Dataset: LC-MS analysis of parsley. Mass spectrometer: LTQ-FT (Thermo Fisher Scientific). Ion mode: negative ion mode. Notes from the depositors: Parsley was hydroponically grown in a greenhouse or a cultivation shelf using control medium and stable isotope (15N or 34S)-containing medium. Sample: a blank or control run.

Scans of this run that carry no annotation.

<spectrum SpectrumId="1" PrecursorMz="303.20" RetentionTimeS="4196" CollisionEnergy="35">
<moz>285.24 287.38</moz>
<rel_int>100 2</rel_int>
</spectrum>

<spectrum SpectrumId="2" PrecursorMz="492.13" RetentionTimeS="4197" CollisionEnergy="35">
<moz>456.35 454.27 455.42 445.42 446.39 473.76</moz>
<rel_int>100 59 40 9 4 4</rel_int>
</spectrum>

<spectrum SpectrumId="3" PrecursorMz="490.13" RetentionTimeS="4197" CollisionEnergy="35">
<moz>454.21 452.33</moz>
<rel_int>100 2</rel_int>
</spectrum>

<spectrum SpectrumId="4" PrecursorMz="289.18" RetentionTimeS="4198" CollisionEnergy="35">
<moz>271.22 273.25</moz>
<rel_int>100 4</rel_int>
</spectrum>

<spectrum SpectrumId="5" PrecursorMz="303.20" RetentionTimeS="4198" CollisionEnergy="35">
<moz>285.23 287.36</moz>
<rel_int>100 2</rel_int>
</spectrum>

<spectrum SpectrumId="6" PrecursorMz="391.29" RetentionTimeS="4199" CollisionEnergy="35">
<moz>345.28 327.36 373.99 373.31 337.43 355.14 285.40 215.29 324.01 294.95 347.52 223.04 309.92 323.11 333.33 281.36 339.55 346.14 363.28 173.23</moz>
<rel_int>100 22 17 14 12 12 9 7 5 4 3 3 3 3 3 2 2 2 2 2</rel_int>
</spectrum>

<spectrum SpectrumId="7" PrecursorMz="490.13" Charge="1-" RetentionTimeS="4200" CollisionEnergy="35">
<moz>454.20</moz>
<rel_int>100</rel_int>
</spectrum>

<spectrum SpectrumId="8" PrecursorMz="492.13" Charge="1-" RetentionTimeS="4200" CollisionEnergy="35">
<moz>456.27 454.27 455.32 445.39 446.48</moz>
<rel_int>100 51 50 12 2</rel_int>
</spectrum>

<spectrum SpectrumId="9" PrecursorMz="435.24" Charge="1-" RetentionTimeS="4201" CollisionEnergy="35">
<moz>417.26 389.16 388.04 339.07 407.18 321.23 343.33 400.30 399.26 261.26 370.58 353.29 432.25 395.15 391.20 355.17 143.32 389.80 130.89 159.12 392.17 298.91</moz>
<rel_int>100 86 55 39 37 31 27 26 25 20 19 18 18 15 13 12 12 12 9 9 9 8</rel_int>
</spectrum>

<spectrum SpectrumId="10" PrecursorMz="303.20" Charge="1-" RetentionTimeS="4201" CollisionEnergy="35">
<moz>285.30 287.22</moz>
<rel_int>100 4</rel_int>
</spectrum>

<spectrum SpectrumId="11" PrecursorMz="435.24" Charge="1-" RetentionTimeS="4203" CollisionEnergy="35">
<moz>389.10 417.11 353.15 390.87 334.95 277.36 418.54 400.33 367.33 233.32 399.34 417.88 339.39 389.72 392.24 289.03 241.25 299.25 285.49 321.51 408.49 371.51</moz>
<rel_int>100 79 65 38 37 24 24 19 17 16 16 14 13 11 10 10 10 10 9 9 9 7</rel_int>
</spectrum>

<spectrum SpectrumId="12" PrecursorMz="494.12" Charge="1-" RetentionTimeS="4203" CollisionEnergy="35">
<moz>456.27 457.20 458.28 455.26 447.89 447.20 475.30 450.12 475.90</moz>
<rel_int>100 68 54 23 12 4 4 3 2</rel_int>
</spectrum>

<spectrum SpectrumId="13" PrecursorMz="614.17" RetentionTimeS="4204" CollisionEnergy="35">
<moz>595.93 567.94 598.54 431.60 569.95 594.41 593.74 578.12 211.95 599.40 452.36 263.69 572.79 411.25 360.04 517.06 596.98 558.90 605.59 492.33</moz>
<rel_int>100 48 24 17 17 15 13 13 11 11 9 9 9 8 6 6 5 5 4 4</rel_int>
</spectrum>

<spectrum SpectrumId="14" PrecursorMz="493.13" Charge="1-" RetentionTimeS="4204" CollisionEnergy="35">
<moz>456.29 454.32 457.29 455.33 446.34 475.17 447.58 449.43</moz>
<rel_int>100 49 48 26 4 4 3 2</rel_int>
</spectrum>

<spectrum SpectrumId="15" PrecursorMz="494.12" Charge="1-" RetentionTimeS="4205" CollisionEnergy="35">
<moz>456.23 457.23 458.30 455.25 475.71 447.57 449.97 476.41</moz>
<rel_int>100 70 60 38 7 5 4 3</rel_int>
</spectrum>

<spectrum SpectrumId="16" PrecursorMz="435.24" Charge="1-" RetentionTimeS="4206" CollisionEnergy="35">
<moz>417.24 389.17 390.53 371.26 418.29 353.25 285.52 289.33 337.58 408.31 391.28 209.52 415.09 366.94 400.27 275.09 328.97 365.56 305.08 292.19 220.93 306.23</moz>
<rel_int>100 92 60 58 43 42 37 37 32 30 28 24 24 22 21 21 20 16 15 14 14 12</rel_int>
</spectrum>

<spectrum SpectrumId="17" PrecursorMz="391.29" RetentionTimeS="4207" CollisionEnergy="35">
<moz>345.21 373.34 327.31 355.11 373.99 367.92 369.36 271.13 333.14 309.48 346.36 263.26 297.09 323.10 275.15 356.43</moz>
<rel_int>100 26 21 7 7 6 5 5 4 3 2 2 2 2 2 2</rel_int>
</spectrum>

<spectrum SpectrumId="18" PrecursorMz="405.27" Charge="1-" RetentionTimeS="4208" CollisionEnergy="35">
<moz>359.24 341.34 387.41 369.44 337.96</moz>
<rel_int>100 24 12 2 2</rel_int>
</spectrum>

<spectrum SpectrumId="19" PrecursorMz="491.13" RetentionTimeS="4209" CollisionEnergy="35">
<moz>454.23 455.24 445.36</moz>
<rel_int>100 39 10</rel_int>
</spectrum>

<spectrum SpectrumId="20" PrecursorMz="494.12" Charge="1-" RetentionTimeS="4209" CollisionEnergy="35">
<moz>456.28 458.21 457.28 455.29 476.05 447.21 448.17 309.26 244.90</moz>
<rel_int>100 63 41 23 6 5 3 3 3</rel_int>
</spectrum>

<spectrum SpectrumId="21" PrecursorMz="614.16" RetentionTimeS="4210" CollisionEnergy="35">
<moz>569.68 568.25 570.56 596.54 426.19 609.93 555.05 593.62 588.97 497.40 608.98 432.57 489.19 421.36 576.13 534.39 551.56 373.87 339.27 518.10 605.19 460.56</moz>
<rel_int>100 89 66 58 38 32 22 22 22 20 19 16 14 13 13 12 12 12 10 10 9 8</rel_int>
</spectrum>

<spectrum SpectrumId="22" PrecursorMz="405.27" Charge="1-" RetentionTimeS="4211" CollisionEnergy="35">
<moz>359.22 341.28 387.28 360.35 369.37 337.27</moz>
<rel_int>100 20 9 3 3 2</rel_int>
</spectrum>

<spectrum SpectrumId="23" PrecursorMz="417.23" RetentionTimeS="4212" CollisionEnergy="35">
<moz>353.30 371.17 399.22 381.11 343.04 331.16 373.08 321.12 389.36 345.37 400.88 259.25 379.07 366.89 289.39 317.56 396.20 325.51 369.12 329.32 353.97 273.16</moz>
<rel_int>100 83 44 20 15 15 13 10 9 9 9 8 8 7 7 6 6 5 5 5 4 4</rel_int>
</spectrum>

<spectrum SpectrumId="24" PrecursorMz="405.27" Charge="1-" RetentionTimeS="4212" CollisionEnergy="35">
<moz>389.30 311.00 361.36 343.45 360.71 329.39 293.02 353.20 312.01</moz>
<rel_int>100 45 29 23 4 4 4 2 2</rel_int>
</spectrum>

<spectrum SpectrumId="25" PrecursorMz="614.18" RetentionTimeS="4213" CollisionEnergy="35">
<moz>595.67 568.19 546.55 584.66 287.09 561.60 518.16 611.58 567.57 569.22 556.99 231.06 471.35 477.35 586.18 537.63 590.18 594.94 534.73 544.48</moz>
<rel_int>100 91 64 54 50 47 43 38 35 30 27 27 24 22 18 17 16 15 5 5</rel_int>
</spectrum>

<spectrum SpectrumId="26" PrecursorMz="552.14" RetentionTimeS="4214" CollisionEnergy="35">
<moz>456.36 221.93 203.78 516.19 505.94 454.29 533.95 219.87 455.60 542.99 462.24 430.69 514.25 469.02 464.23 515.55 442.63 436.10 445.57</moz>
<rel_int>100 57 35 19 14 10 8 8 7 5 5 5 4 3 3 3 2 2 2</rel_int>
</spectrum>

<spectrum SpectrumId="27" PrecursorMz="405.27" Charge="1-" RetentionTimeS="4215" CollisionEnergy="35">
<moz>389.23 310.89 361.19 343.45 293.00 311.97 390.10 371.14 259.31 363.73 370.50 329.41 385.08 301.39</moz>
<rel_int>100 54 54 38 10 8 7 5 5 5 4 2 2 2</rel_int>
</spectrum>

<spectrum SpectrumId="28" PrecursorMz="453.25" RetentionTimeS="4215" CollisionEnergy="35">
<moz>407.36 435.17 200.98 439.31 417.08 409.34</moz>
<rel_int>100 12 11 4 3 2</rel_int>
</spectrum>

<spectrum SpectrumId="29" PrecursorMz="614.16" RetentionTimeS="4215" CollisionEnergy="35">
<moz>487.24 593.56 530.81 580.25 545.87 595.91 568.75 478.20 517.14 570.37 572.57 582.49 577.92 543.33 598.58 263.19 575.35 187.13 595.10 283.27 518.41 520.91</moz>
<rel_int>100 86 82 82 67 61 61 55 52 52 49 45 43 43 34 28 21 19 17 15 15 15</rel_int>
</spectrum>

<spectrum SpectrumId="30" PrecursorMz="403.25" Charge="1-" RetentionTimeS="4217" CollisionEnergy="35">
<moz>357.22 339.38 385.26 383.14 387.56 149.05 396.31 365.13 388.53 345.42 335.45 369.20 275.32 343.61 265.28 307.13 375.02 317.49 397.26 359.23 261.23 371.00</moz>
<rel_int>100 37 31 14 8 4 4 4 4 3 3 3 3 3 3 3 3 3 2 2 2 2</rel_int>
</spectrum>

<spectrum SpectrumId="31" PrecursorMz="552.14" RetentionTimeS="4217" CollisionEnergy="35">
<moz>456.34 221.91 516.32 534.16 514.38 219.95 203.90 506.10 508.95 454.28 476.22 221.28 535.02 457.40 507.12 510.97 477.51 464.47 481.06 430.20</moz>
<rel_int>100 73 22 16 14 12 10 10 6 5 5 4 4 3 2 2 2 2 2 2</rel_int>
</spectrum>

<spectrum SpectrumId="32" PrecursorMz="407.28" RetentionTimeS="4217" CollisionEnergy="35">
<moz>389.44 311.01 361.22 343.30 388.66 371.03 329.41 293.09 312.15 275.04 363.18</moz>
<rel_int>100 54 43 21 10 6 5 4 4 3 3</rel_int>
</spectrum>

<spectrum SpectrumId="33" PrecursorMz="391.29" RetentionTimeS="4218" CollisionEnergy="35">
<moz>345.27 373.24 327.45 337.14 375.26 355.57 346.99 331.10 205.40 350.18 329.24 353.32 212.97 227.42</moz>
<rel_int>100 26 10 10 10 6 4 3 2 2 2 2 2 2</rel_int>
</spectrum>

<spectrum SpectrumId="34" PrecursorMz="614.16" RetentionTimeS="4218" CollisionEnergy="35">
<moz>567.96 590.29 568.97 596.94 608.35 551.39 583.49 575.33 457.36 572.72 327.63 577.32 518.52 546.78 507.87 578.51 614.41 405.50 571.13 550.09 202.79 553.22</moz>
<rel_int>100 98 88 63 46 36 35 34 33 33 33 28 28 25 23 19 19 17 16 14 13 11</rel_int>
</spectrum>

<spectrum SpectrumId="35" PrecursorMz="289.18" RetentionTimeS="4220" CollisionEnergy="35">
<moz>271.20 273.18</moz>
<rel_int>100 3</rel_int>
</spectrum>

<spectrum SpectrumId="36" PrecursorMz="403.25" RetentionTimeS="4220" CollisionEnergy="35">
<moz>357.19 339.25 385.54 384.92 359.49 307.04 303.53 233.32 367.43 393.79 341.03 206.93 365.54 277.45 241.47 229.09 184.74</moz>
<rel_int>100 66 23 7 7 6 6 5 5 4 4 4 3 3 2 2 2</rel_int>
</spectrum>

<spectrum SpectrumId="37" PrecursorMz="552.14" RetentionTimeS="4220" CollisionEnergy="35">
<moz>456.26 221.86 203.76 506.18 514.28 516.19 462.02 454.03 532.02 462.62 332.16 478.23 533.31 219.94 456.93 493.95 166.98 535.63 201.80</moz>
<rel_int>100 76 18 16 14 14 12 6 5 4 3 3 3 3 3 3 3 2 2</rel_int>
</spectrum>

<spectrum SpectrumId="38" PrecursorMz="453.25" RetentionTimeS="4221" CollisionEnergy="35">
<moz>407.45 435.42 201.00 434.66 417.29 369.10</moz>
<rel_int>100 9 8 7 6 3</rel_int>
</spectrum>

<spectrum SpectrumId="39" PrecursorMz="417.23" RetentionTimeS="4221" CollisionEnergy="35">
<moz>353.29 371.10 379.19 399.21 381.41 398.48 344.70 373.49 374.39 333.07 323.32 401.63 380.17 184.99 401.02 240.95 361.22 144.73 345.53 161.13 195.15 327.11</moz>
<rel_int>100 77 58 34 20 19 14 14 13 10 7 7 6 5 5 5 4 4 4 4 3 3</rel_int>
</spectrum>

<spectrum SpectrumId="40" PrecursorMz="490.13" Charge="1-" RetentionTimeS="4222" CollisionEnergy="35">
<moz>454.27 443.30</moz>
<rel_int>100 3</rel_int>
</spectrum>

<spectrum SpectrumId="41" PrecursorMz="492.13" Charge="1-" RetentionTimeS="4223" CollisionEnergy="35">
<moz>456.33 454.24 455.22 445.37 446.24</moz>
<rel_int>100 40 33 9 4</rel_int>
</spectrum>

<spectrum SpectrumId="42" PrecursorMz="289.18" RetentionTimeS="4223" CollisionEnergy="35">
<moz>271.20 273.25</moz>
<rel_int>100 2</rel_int>
</spectrum>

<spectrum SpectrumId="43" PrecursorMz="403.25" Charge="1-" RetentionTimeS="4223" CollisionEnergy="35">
<moz>357.23 339.39 385.28 359.04 312.15 367.34 343.02 351.49 387.69 340.51 332.02 394.45 319.10</moz>
<rel_int>100 50 37 11 4 4 3 3 3 3 2 2 2</rel_int>
</spectrum>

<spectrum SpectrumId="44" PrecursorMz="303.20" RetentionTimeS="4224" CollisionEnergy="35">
<moz>285.31 287.41</moz>
<rel_int>100 3</rel_int>
</spectrum>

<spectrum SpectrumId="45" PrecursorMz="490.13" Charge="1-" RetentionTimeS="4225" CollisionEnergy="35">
<moz>454.26 452.22</moz>
<rel_int>100 3</rel_int>
</spectrum>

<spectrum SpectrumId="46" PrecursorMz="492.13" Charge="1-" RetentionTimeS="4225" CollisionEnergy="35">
<moz>456.28 454.24 455.42 445.54 446.56</moz>
<rel_int>100 54 54 14 2</rel_int>
</spectrum>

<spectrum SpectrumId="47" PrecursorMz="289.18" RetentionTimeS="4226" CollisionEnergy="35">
<moz>271.24 273.15</moz>
<rel_int>100 2</rel_int>
</spectrum>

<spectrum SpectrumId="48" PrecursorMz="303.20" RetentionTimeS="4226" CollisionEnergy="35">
<moz>285.23 287.22</moz>
<rel_int>100 4</rel_int>
</spectrum>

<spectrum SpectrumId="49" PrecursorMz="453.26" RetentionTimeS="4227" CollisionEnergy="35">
<moz>407.43 434.86 435.56 201.01 409.31 415.36 417.21 402.07 385.20 434.25</moz>
<rel_int>100 7 6 6 5 5 4 3 2 2</rel_int>
</spectrum>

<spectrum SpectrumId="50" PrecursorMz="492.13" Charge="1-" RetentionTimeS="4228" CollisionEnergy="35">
<moz>456.35 454.23 455.41 445.48</moz>
<rel_int>100 55 44 11</rel_int>
</spectrum>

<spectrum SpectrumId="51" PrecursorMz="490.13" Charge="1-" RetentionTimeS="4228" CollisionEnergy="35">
<moz>454.24 452.18</moz>
<rel_int>100 2</rel_int>
</spectrum>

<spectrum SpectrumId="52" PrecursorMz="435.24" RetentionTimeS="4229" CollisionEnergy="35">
<moz>417.18 389.17 399.16 353.40 400.27 359.19 337.44 199.23 335.44 235.11 390.97 391.94 237.37 397.43 432.97 304.84 420.14 289.11 339.16 315.53 238.98 329.11</moz>
<rel_int>100 63 42 39 38 17 16 16 15 15 14 13 13 12 12 11 10 10 9 9 8 8</rel_int>
</spectrum>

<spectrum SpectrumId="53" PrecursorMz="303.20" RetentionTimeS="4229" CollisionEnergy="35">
<moz>285.21 287.28</moz>
<rel_int>100 2</rel_int>
</spectrum>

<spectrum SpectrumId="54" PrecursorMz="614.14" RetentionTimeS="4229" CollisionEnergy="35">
<moz>596.54 595.79 613.88 534.03 567.34 554.21 344.49 587.06 604.04 484.29 581.32 431.71 455.42 580.05 323.97 548.34 568.22 517.32 524.55 593.65 576.24 546.13</moz>
<rel_int>100 92 70 57 57 56 45 43 39 39 35 27 26 24 21 19 18 16 15 15 9 9</rel_int>
</spectrum>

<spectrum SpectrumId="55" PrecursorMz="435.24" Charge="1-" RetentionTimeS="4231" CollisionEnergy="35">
<moz>400.23 389.15 412.64 353.51 417.21 420.51 335.31 279.05 277.39 391.51 301.27 337.19 327.66 399.10 361.32 407.50 267.48 419.06 339.28 250.26 360.27 215.25</moz>
<rel_int>100 52 49 45 39 31 28 27 24 22 18 18 17 16 16 13 13 12 11 9 9 8</rel_int>
</spectrum>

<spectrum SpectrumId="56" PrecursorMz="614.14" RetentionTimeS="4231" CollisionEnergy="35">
<moz>568.31 595.94 578.21 567.53 546.37 231.25 594.27 281.94 597.51 397.70 381.95 300.56 598.95 339.38 583.53 176.91 587.35 346.99 518.07 596.64 524.36 558.94</moz>
<rel_int>100 83 69 66 40 40 37 31 29 26 24 23 23 22 21 19 19 15 15 14 13 12</rel_int>
</spectrum>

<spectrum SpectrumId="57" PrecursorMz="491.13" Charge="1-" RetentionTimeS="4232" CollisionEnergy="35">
<moz>454.25 455.26 445.37 456.18 452.22</moz>
<rel_int>100 48 10 4 4</rel_int>
</spectrum>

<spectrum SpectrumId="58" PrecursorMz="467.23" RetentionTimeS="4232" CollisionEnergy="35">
<moz>449.28 421.50 431.55 423.05 447.63 420.83 450.44 458.45 337.32 432.29 429.07 197.33 409.12 423.67 267.20 445.56 452.13 195.08 315.14 225.36 403.28 439.91</moz>
<rel_int>100 36 30 26 23 21 12 11 11 9 9 8 8 8 7 7 6 6 4 4 4 3</rel_int>
</spectrum>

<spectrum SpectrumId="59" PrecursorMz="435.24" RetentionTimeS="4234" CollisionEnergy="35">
<moz>400.24 389.01 399.23 335.29 339.01 417.28 353.17 371.31 321.28 165.85 310.81 269.15 380.61 131.03 431.23 388.00 350.26 277.24 397.95 308.37 271.50 245.23</moz>
<rel_int>100 82 62 60 60 55 52 49 34 31 30 27 25 24 23 22 21 21 18 12 11 10</rel_int>
</spectrum>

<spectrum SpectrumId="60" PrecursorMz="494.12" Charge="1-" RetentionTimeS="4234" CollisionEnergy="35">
<moz>456.26 457.21 458.24 455.31 447.50 475.56 476.75 448.28 409.02 450.36 479.27</moz>
<rel_int>100 75 63 37 9 6 5 4 2 2 2</rel_int>
</spectrum>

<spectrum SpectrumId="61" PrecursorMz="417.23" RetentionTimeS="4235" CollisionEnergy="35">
<moz>353.35 371.18 399.31 373.18 379.15 380.42 345.48 397.43 357.57 328.38 305.29 411.10 309.41 382.18 359.13 334.98 395.47 298.98 311.33 335.65 388.21 275.92</moz>
<rel_int>100 61 41 14 12 11 7 6 6 6 5 5 5 5 4 4 4 4 4 3 3 3</rel_int>
</spectrum>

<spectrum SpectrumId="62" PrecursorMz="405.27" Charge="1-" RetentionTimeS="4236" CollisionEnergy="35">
<moz>359.25 341.42 387.27 369.25</moz>
<rel_int>100 23 8 5</rel_int>
</spectrum>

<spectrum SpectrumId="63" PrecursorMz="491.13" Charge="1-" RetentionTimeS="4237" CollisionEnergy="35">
<moz>454.21 455.24 445.48 473.06</moz>
<rel_int>100 44 7 3</rel_int>
</spectrum>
